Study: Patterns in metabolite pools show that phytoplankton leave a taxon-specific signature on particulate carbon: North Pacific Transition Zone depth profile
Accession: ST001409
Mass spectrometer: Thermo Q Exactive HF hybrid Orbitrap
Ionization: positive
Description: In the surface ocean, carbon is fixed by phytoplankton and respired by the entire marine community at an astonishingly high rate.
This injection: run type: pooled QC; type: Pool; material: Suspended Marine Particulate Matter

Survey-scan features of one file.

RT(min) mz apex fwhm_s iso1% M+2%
18.07 132.066 2.5e4 53 - -
18.10 219.083 1.3e5 21 - -
18.10 158.093 6.2e4 26 - -
18.10 254.093 4.8e4 22 - -
18.10 114.103 3.3e4 61 - -
18.12 276.075 4.8e4 24 - -
18.13 130.098 9.9e4 28 - -
18.13 386.207 5.5e4 22 - -
18.13 319.030 3.2e4 22 - -
18.15 176.116 8.2e4 22 - -
18.15 259.075 2.5e4 18 - -
18.16 384.221 2.9e4 30 - -
18.16 256.264 2.6e4 187 - -
18.20 116.071 7.8e4 42 - -
18.21 213.094 5.1e4 42 - -
18.21 210.113 2.6e4 110 - -
18.26 326.844 2.8e4 223 - -
18.26 115.087 2.5e4 111 - -
18.27 158.081 2.6e4 72 - -
18.29 149.071 2.6e4 11 - -
18.32 220.887 2.8e4 149 - -
18.37 313.996 5.0e4 287 - -
18.37 236.073 4.9e4 314 - -
18.38 354.940 3.4e4 80 - -
18.38 156.138 2.6e4 188 - -
18.46 111.081 2.7e4 29 - -
18.57 445.165 2.7e4 145 - -
18.65 213.094 4.4e4 10 - -
18.68 128.093 2.8e4 96 - -
18.76 294.952 4.1e4 269 - -
18.77 152.047 6.3e4 663 - -
18.77 279.890 4.3e4 349 - -
18.77 277.890 3.9e4 174 - -
18.80 212.033 1.1e5 264 - -
18.80 340.041 4.3e4 16 - -
18.80 205.971 3.4e4 77 - -
18.80 353.207 2.5e4 66 - -
18.82 291.069 1.3e5 295 - -
18.82 250.051 6.6e4 104 - -
18.82 405.200 3.1e4 164 - -
18.82 114.055 2.9e4 252 - -
18.84 428.276 4.8e4 256 - -
18.84 344.853 2.5e4 49 - -
18.95 149.014 5.4e4 375 - -
18.95 442.869 5.2e4 193 - -
18.95 444.867 3.8e4 211 - -
18.95 139.999 3.5e4 249 - -
18.98 356.006 1.4e5 257 - -
18.99 290.035 1.6e5 249 - -
18.99 243.207 2.8e4 147 - -
18.99 166.050 2.8e4 378 - -
18.99 130.933 2.5e4 25 - -
18.99 145.076 2.5e4 43 - -
19.06 151.050 3.9e4 299 - -
19.13 187.999 2.7e4 182 - -
19.32 363.844 3.6e4 11 - -
19.32 404.870 2.8e4 8 - -
19.32 341.862 2.8e4 12 - -
19.34 360.906 7.7e4 11 - -
19.34 279.915 7.6e4 12 - -
19.34 325.897 6.6e4 10 - -
19.34 328.834 4.1e4 11 - -
19.34 323.941 3.9e4 11 - -
19.34 114.067 3.4e4 253 - -
19.34 183.102 2.7e4 140 - -
19.35 306.852 9.4e4 15 - -
19.35 382.888 5.8e4 10 - -
19.35 347.879 3.5e4 11 - -
19.37 274.959 7.1e4 11 - -
19.48 214.100 6.9e4 25 - -
19.48 213.094 3.9e4 11 - -
19.49 154.044 2.9e4 227 - -
19.57 354.036 2.6e4 65 - -
19.62 151.012 2.8e4 239 - -
19.63 188.948 4.1e4 92 - -
19.74 324.846 6.4e4 240 - -
19.79 461.971 2.5e4 41 - -
19.80 159.044 3.8e4 242 - -
19.96 213.094 3.9e4 33 - -
19.98 337.899 5.9e4 12 - -
20.11 219.899 7.3e4 265 - -
20.11 178.098 2.6e4 34 - -
20.28 344.956 2.8e4 194 - -
20.34 115.123 6.7e4 431 - -
20.40 371.890 3.2e4 168 - -
20.42 265.104 3.0e4 101 - -
20.53 181.048 3.7e4 276 - -
20.54 398.994 2.6e4 251 - -
20.56 230.917 7.2e4 202 - -
20.57 218.984 5.9e4 247 - -
20.57 115.095 4.8e4 440 - -
20.57 213.094 3.7e4 15 - -
20.57 362.023 3.5e4 151 - -
20.59 306.953 4.1e4 176 - -
20.67 303.903 6.3e4 217 - -
20.67 128.107 2.7e4 63 - -
20.72 157.029 7.5e4 271 - -
20.72 166.975 6.2e4 265 - -
20.76 181.026 4.8e4 259 - -
20.78 60.064 3.1e4 94 - -
